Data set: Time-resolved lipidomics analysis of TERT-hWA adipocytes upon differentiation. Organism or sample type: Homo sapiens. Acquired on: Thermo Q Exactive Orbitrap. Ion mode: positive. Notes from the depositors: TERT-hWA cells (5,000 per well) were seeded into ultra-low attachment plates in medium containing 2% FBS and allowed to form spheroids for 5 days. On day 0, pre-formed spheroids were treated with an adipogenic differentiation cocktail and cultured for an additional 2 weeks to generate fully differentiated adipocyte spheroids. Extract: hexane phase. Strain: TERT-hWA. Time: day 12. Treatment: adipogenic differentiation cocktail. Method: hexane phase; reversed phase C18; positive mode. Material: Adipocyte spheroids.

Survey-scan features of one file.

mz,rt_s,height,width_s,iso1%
583.3787,1610,5.2e4,69,-
391.2584,1610,5.2e4,206,-
272.2225,1610,5.0e4,148,-
847.7591,1610,4.9e4,24,-
624.2372,1612,2.2e5,725,-
285.2984,1612,6.5e4,451,-
701.2561,1615,5.4e4,71,-
338.3420,1618,6.4e4,247,-
649.4666,1618,6.1e4,42,-
647.4601,1620,4.2e5,589,-
385.2743,1620,2.7e5,744,-
351.9123,1620,2.0e5,225,67
758.2227,1620,1.8e5,784,-
646.4604,1620,8.0e4,611,-
638.6571,1620,7.5e4,592,-
666.6882,1620,6.6e4,380,-
283.1156,1620,6.4e4,207,-
288.2536,1620,5.2e4,82,-
475.4156,1623,2.5e5,461,36
328.0119,1623,2.2e5,680,-
363.2528,1623,1.5e5,640,-
335.2215,1623,1.2e5,664,-
531.4784,1623,1.0e5,347,-
562.5209,1623,9.7e4,233,-
687.2023,1623,9.3e4,707,-
419.3523,1623,7.4e4,281,-
298.2461,1623,7.3e4,567,-
332.8403,1623,7.3e4,568,-
377.2690,1623,6.5e4,246,-
378.8306,1623,6.3e4,140,-
284.2223,1623,6.2e4,148,-
524.8347,1623,5.6e4,109,-
257.2114,1623,5.0e4,37,-
295.2633,1623,4.9e4,32,-
363.3111,1623,4.9e4,61,-
792.7094,1623,4.6e4,13,-
755.3417,1623,4.6e4,61,-
380.2800,1626,1.4e5,608,-
263.9356,1626,1.1e5,90,-
479.3937,1626,9.8e4,656,-
504.3487,1626,8.1e4,283,63
626.2375,1626,8.1e4,654,-
378.2129,1626,6.4e4,355,-
323.1470,1626,6.1e4,437,-
283.1756,1626,5.3e4,79,-
264.8529,1626,5.3e4,114,-
286.2743,1626,5.0e4,19,-
698.2560,1628,2.2e5,739,-
765.5787,1628,1.6e5,659,-
263.6847,1628,1.6e5,138,-
256.8509,1628,1.5e5,241,-
293.2098,1628,7.7e4,694,-
300.2169,1628,5.5e4,19,-
567.5743,1628,5.2e4,156,-
271.1898,1628,5.0e4,71,-
364.2338,1628,4.9e4,82,-
280.1757,1628,4.2e4,19,-
492.4421,1631,2.1e5,336,-
255.1595,1631,2.1e5,675,-
593.5990,1631,1.7e5,680,47
315.2534,1631,1.3e5,702,-
283.8401,1631,7.4e4,185,-
529.4623,1631,5.9e4,140,-
311.2207,1631,5.8e4,212,-
361.8563,1631,5.6e4,26,-
761.2210,1631,4.6e4,37,-
399.2299,1634,2.6e5,733,-
433.3320,1634,1.7e5,640,-
445.6368,1634,1.7e5,138,76
411.1727,1634,1.3e5,648,-
325.2926,1634,5.6e4,233,-
279.1946,1634,4.4e4,58,-
537.1671,1636,2.0e5,782,-
265.1802,1636,1.1e5,782,-
644.4954,1636,8.5e4,651,-
548.3760,1636,8.4e4,238,-
563.3706,1636,8.2e4,696,-
551.5152,1636,6.4e4,145,-
480.1587,1636,5.9e4,483,-
330.2642,1636,5.7e4,355,-
825.7744,1636,5.7e4,61,-
485.3597,1636,5.0e4,58,-
393.2893,1639,2.1e5,389,-
686.2025,1639,1.9e5,723,-
699.2569,1639,1.5e5,723,-
365.9193,1639,1.3e5,180,69
538.1648,1639,1.2e5,704,-
263.0818,1639,1.0e5,648,-
277.1419,1639,8.3e4,638,-
321.2409,1639,8.2e4,532,-
493.4452,1639,7.8e4,374,-
291.8717,1639,7.7e4,467,-
406.7859,1639,7.2e4,188,-
380.8274,1639,7.1e4,106,-
303.2898,1639,6.8e4,562,-
290.2846,1639,6.7e4,627,-
336.9025,1639,5.6e4,79,-
498.4008,1639,4.4e4,29,-
306.3006,1641,1.8e5,720,-
289.9319,1641,1.7e5,291,-
